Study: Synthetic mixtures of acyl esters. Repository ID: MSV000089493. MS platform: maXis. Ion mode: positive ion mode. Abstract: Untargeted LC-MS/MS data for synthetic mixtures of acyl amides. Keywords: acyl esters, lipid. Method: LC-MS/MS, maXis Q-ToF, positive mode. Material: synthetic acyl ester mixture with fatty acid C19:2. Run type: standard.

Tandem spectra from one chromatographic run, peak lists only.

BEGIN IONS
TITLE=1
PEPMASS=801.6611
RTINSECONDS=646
801.660 100
END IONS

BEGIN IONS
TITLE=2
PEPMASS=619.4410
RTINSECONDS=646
619.442 100
310.312 17
617.415 9
540.012 6
END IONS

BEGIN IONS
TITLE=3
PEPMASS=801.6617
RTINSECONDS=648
801.661 100
END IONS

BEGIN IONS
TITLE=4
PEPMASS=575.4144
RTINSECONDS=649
575.414 100
573.361 4
END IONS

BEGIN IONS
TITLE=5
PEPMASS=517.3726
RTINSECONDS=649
517.371 100
515.358 14
255.129 5
END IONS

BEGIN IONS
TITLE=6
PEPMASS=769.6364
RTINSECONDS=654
769.635 100
475.383 5
501.392 4
767.741 4
473.366 3
END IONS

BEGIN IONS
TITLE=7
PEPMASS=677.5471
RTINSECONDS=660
677.547 100
339.227 74
340.232 17
383.285 5
341.235 4
675.451 2
384.280 2
401.300 2
END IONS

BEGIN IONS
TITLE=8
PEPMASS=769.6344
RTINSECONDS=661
769.631 100
473.359 36
767.624 27
373.270 9
221.116 6
585.491 6
437.211 5
474.360 5
475.374 5
267.123 5
END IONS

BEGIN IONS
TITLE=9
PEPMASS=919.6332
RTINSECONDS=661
553.422 100
847.682 39
554.427 32
848.685 18
571.437 12
589.399 10
883.652 10
555.431 6
849.685 6
572.442 6
531.443 5
885.655 5
291.230 4
884.651 4
END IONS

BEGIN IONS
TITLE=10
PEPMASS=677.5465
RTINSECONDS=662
677.547 100
339.227 77
340.230 18
383.288 7
384.289 2
END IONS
